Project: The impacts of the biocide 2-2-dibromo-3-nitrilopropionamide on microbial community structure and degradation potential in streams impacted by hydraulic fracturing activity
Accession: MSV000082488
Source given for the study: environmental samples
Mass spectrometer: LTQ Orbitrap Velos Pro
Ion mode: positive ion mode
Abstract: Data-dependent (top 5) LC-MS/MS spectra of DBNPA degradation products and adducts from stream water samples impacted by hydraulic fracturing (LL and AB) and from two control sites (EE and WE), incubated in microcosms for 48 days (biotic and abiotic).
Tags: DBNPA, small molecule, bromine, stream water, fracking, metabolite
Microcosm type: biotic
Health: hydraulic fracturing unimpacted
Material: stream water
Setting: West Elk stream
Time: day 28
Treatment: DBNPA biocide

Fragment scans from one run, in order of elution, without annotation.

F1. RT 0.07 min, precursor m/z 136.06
#mz;intensity %
56.9804;2
59.0741;2
68.9700;3
76.0210;3
107.9504;20
116.8835;3
117.0885;3
117.9348;100
119.9742;11
120.0236;5

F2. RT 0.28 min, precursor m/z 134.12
#mz;intensity %
66.9954;2
70.0089;2
72.0807;34
115.0245;2
115.9394;4
115.9794;5
116.1070;100
116.9506;3
119.9743;4
120.0235;4
127.8272;2

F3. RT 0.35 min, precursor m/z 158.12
#mz;intensity %
106.9918;3
112.0758;2
113.0597;10
114.0914;41
116.9761;2
119.9743;3
140.1071;100
141.1387;3

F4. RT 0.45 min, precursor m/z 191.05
#mz;intensity %
98.9765;8
100.9923;2
116.9872;44
119.0028;21
119.9742;4
126.9716;3
126.9826;4
128.9984;2
129.9586;99
144.9821;100
145.9899;42
146.9977;16
147.9691;2
162.9562;9
162.9926;11
172.8616;3
175.9641;20

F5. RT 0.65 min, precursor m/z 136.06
#mz;intensity %
89.9398;5
107.9504;21
117.9348;100
119.9743;6
120.0236;4

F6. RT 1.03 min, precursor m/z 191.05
#mz;intensity %
98.9766;9
100.9922;3
116.9872;45
119.0028;23
126.9716;4
126.9828;2
128.9985;2
129.9586;100
130.9667;3
144.9822;97
145.9900;40
146.9977;13
147.9689;3
162.9563;9
162.9927;11
164.0003;2
172.8619;3
175.9642;20

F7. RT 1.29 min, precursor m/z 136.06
#mz;intensity %
89.9399;3
107.9504;18
117.9348;100
117.9954;2
119.9743;4

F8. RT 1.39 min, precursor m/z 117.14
#mz;intensity %
68.0602;4
75.0553;4
78.9981;4
89.0475;5
99.9845;11
100.1121;100
114.0746;4
115.1410;4

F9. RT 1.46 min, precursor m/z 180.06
#mz;intensity %
66.0110;3
66.0865;3
76.0515;3
84.0204;2
84.0225;3
102.8498;3
116.0031;4
119.9741;9
120.0236;6
134.9979;6
136.0056;6
137.1073;30
139.1223;3
144.0345;100
152.9302;20
158.9825;3
161.8694;5
162.0455;4
163.1232;28
170.9136;4
175.8625;3

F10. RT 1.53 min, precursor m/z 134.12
#mz;intensity %
68.9909;2
72.0807;39
101.1394;3
115.9398;6
115.9794;4
116.1070;100
118.1312;2
119.9743;11
120.0233;4
132.0847;2

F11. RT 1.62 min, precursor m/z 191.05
#mz;intensity %
98.9765;10
100.9922;3
116.9872;43
119.0028;19
119.9743;2
126.9715;4
126.9829;2
128.9986;3
129.9586;100
130.9667;2
136.0055;3
144.9821;89
145.9899;40
146.9978;12
147.9692;3
162.9563;8
162.9927;11
164.0007;2
172.8620;2
175.9641;17

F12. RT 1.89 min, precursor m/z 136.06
#mz;intensity %
89.9398;3
107.9505;16
117.9348;100
119.9743;7
120.0238;3

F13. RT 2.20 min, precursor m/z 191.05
#mz;intensity %
98.9765;9
100.9922;4
116.9872;45
119.0028;21
119.9743;3
126.9715;4
126.9828;4
128.9985;3
129.9586;98
130.9665;3
144.9821;100
145.9900;42
146.9977;15
147.9692;4
162.9563;9
162.9926;11
164.0003;3
175.0492;2
175.9641;17

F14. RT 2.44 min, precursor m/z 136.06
#mz;intensity %
69.9807;2
84.0475;2
89.9399;6
107.9504;20
117.9348;100
119.9740;7
120.0232;4

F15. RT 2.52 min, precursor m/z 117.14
#mz;intensity %
58.9564;4
76.0391;7
99.9845;11
100.1121;100

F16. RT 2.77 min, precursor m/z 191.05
#mz;intensity %
98.9766;8
100.9922;3
116.9872;44
119.0028;22
119.9744;4
126.9715;4
126.9827;3
128.9983;3
129.9586;99
130.9662;3
136.0056;2
144.9822;100
145.9900;40
146.9977;16
147.9691;3
162.9562;9
162.9927;10
175.9641;18

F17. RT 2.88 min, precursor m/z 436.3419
#mz;intensity %
117.9944;11
120.0231;7
139.9266;5
144.8787;6
159.1792;5
189.0394;7
223.8963;5
236.8331;5
321.6996;6
323.9206;9
324.9125;12
337.0985;7
373.0541;7
388.8909;6
391.2840;100
392.8385;7

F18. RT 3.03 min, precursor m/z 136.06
#mz;intensity %
89.9398;4
107.9504;24
117.9348;100
119.9743;4

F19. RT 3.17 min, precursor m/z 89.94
#mz;intensity %
55.9736;3
68.9933;14
70.9512;3
71.0683;11
72.0806;5
77.9987;100
82.9964;49
87.0040;58

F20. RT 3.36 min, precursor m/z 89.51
#mz;intensity %
60.0183;2
61.8970;3
62.9327;3
68.9933;11
70.8888;3
71.0684;12
75.8733;3
77.9986;100
82.9965;52
87.0040;44

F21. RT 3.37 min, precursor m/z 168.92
#mz;intensity %
89.9142;15
105.9348;16
113.9635;28
117.9584;16
119.9509;26
119.9742;19
120.0236;100
123.9451;25
123.9489;14
124.9557;22
124.9795;16
125.9736;17
126.9588;15
127.0389;22
127.9633;27
140.9748;16
141.9584;16
141.9789;49
142.9664;21
145.9742;15
149.9062;18
150.9059;14
150.9144;81
151.0865;25
151.1119;18
152.9620;26
153.9788;21
155.9689;14

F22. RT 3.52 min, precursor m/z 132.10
#mz;intensity %
72.9371;16
88.0757;100
89.9398;5
90.9476;20
105.9349;3
112.9559;60
113.9400;5
113.9508;14
113.9568;23
113.9587;23
113.9637;56
114.0916;11
116.9270;7
119.9510;4
120.0236;12
123.9452;6

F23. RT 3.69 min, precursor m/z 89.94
#mz;intensity %
51.9351;2
64.0387;2
66.0219;2
67.0925;3
72.9349;4
77.9987;100
79.9351;2
82.9965;58
87.0040;51

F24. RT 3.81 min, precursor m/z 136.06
#mz;intensity %
89.9398;5
107.9504;22
117.9348;100

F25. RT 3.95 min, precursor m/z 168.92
#mz;intensity %
99.9482;15
111.9686;33
113.9638;51
117.9586;24
119.9508;28
119.9743;46
120.0239;30
123.0802;23
123.9480;15
124.9561;29
124.9794;22
125.9737;57
126.9590;18
127.0391;29
127.9630;44
140.9747;53
141.9585;35
141.9791;74
141.9947;19
142.9665;31
145.9737;34
149.9064;19
150.9146;100
151.0753;22
151.0864;17
152.0942;15
152.9620;35
153.9789;36

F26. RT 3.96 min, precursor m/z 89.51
#mz;intensity %
57.0609;2
58.0086;2
68.9934;13
72.9347;4
73.0149;3
73.0813;3
77.0010;4
77.9987;100
82.9965;57
86.0067;4
87.0040;65

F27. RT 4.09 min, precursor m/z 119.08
#mz;intensity %
56.0633;2
56.9422;8
62.9689;3
65.8937;3
69.9605;3
71.0240;3
72.9348;5
72.9370;12
74.9527;100
90.9477;13
91.0541;6
94.8635;3
100.9320;58
105.9350;3
112.0320;3
113.9545;3

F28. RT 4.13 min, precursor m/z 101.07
#mz;intensity %
50.9987;2
55.0542;7
59.0604;31
60.0444;72
65.9641;2
74.0600;9
83.0490;17
83.0603;100
84.0444;4
89.9640;3
96.0471;2

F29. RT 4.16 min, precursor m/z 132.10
#mz;intensity %
72.9370;19
87.9480;6
87.9682;4
87.9718;3
88.0757;58
90.9477;20
100.9432;5
105.9345;4
112.9559;54
113.9402;5
113.9509;21
113.9566;17
113.9589;17
113.9637;100
114.0914;7
116.9270;9
119.9509;5
119.9746;6
120.0234;5

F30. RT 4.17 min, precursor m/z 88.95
#mz;intensity %
52.9121;3
52.9186;4
52.9962;3
55.9329;4
65.9188;4
66.9711;5
66.9920;4
68.9934;13
70.0650;14
74.9491;4
77.0011;9
77.9487;3
77.9987;100
82.9965;72
87.0040;62

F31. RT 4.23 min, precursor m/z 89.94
#mz;intensity %
64.9282;2
65.9013;2
68.9934;11
72.0443;4
72.9350;5
77.9986;100
82.9964;73
87.0039;51
88.1169;3

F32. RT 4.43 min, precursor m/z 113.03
#mz;intensity %
50.9118;5
57.0209;100
60.0538;6
72.9370;10
84.9654;5
87.0667;5
93.8969;6
95.0491;25
95.0855;17

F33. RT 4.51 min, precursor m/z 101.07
#mz;intensity %
55.0542;9
59.0604;30
60.0444;72
62.0918;2
65.9216;3
67.9435;3
68.0746;3
72.9351;3
74.0601;4
83.0490;17
83.0603;100
84.0443;4
97.9840;2

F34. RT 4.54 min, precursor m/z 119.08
#mz;intensity %
72.9347;9
72.9371;15
74.9527;100
80.1003;6
90.9475;19
91.0542;22
100.9321;71
104.0865;7
105.0334;7
115.8980;6

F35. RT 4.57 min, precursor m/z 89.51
#mz;intensity %
52.0173;2
68.9933;10
72.0442;3
77.9987;100
78.9473;2
82.1124;2
82.9965;62
87.0040;65

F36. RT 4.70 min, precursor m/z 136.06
#mz;intensity %
89.9398;5
107.9504;22
117.9348;100

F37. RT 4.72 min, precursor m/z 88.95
#mz;intensity %
52.9542;3
54.0126;3
55.0418;3
67.0361;3
68.9933;12
70.9580;4
77.0011;7
77.9987;100
80.8764;3
82.9965;59
84.9124;3
87.0040;58

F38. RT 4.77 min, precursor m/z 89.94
#mz;intensity %
68.9934;10
71.9564;2
72.0443;3
77.9987;100
80.9359;2
82.9965;58
87.0040;55

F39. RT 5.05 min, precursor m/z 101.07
#mz;intensity %
50.9663;3
55.0543;10
59.0604;32
60.0444;69
64.0111;3
68.0495;5
72.9347;3
74.0599;7
83.0491;25
83.0603;100
84.0442;3

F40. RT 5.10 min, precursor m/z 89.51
#mz;intensity %
54.0558;3
60.0728;3
67.9296;3
68.9933;10
72.0444;3
72.9350;9
73.0152;3
73.9482;3
76.0930;3
77.9986;100
82.9964;59
87.0039;66

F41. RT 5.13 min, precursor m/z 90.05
#mz;intensity %
52.9286;3
55.9324;5
58.0543;3
66.0442;3
66.0474;3
66.8978;3
72.0442;5
72.9354;4
77.9986;100
78.0745;3
82.9964;43
87.0040;54

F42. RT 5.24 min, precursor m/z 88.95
#mz;intensity %
58.0306;3
68.9933;12
74.0197;4
75.0680;3
77.0009;6
77.9987;100
82.9964;55
84.0215;4
87.0040;44

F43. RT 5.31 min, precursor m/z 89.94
#mz;intensity %
50.0538;2
60.0447;3
62.9760;3
68.9934;10
72.0443;4
77.9987;100
82.9965;56
87.0040;62

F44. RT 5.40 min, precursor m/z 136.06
#mz;intensity %
89.9398;4
107.9505;21
117.9348;100

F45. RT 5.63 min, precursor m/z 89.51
#mz;intensity %
50.0138;3
58.0808;2
60.9558;3
68.9933;10
71.9263;2
72.0442;8
73.0522;6
77.0466;2
77.9986;100
80.8777;3
82.1169;2
82.9965;53
87.0040;57

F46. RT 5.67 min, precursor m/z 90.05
#mz;intensity %
55.0730;5
58.9663;7
62.0417;5
72.0442;7
73.0521;7
77.9986;100
81.9397;6
82.9965;69
87.0040;58

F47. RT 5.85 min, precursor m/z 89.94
#mz;intensity %
52.9144;3
59.0662;3
68.9933;9
70.8908;3
71.9715;3
72.0443;11
73.0522;7
75.9152;3
77.9987;100
82.9964;55
87.0039;62

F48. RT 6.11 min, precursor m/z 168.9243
#mz;intensity %
50.0651;6
54.9178;6
60.9063;7
77.9776;8
87.0860;6
104.9306;7
109.1012;7
111.8950;7
115.8788;6
119.9506;8
123.0807;13
125.9736;11
127.0391;8
127.9637;9
129.0534;14
140.9745;8
141.9961;7
150.9148;18
151.0756;15
151.0863;9
151.1119;12
152.0940;13
155.1573;6
155.9700;7
168.9253;100

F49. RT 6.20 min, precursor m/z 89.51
#mz;intensity %
50.0681;3
54.9436;3
56.0131;3
59.9294;3
60.9137;3
61.0578;3
62.0866;3
68.9934;10
72.0443;11
77.9987;100
82.9965;42
87.0040;52

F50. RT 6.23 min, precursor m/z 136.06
#mz;intensity %
89.9399;4
107.9505;22
117.9348;100

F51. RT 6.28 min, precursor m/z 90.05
#mz;intensity %
60.0442;5
64.9737;5
68.9934;12
69.9364;4
71.9654;5
72.0443;17
72.0507;4
73.0520;9
77.9986;100
82.9964;48
87.0040;69
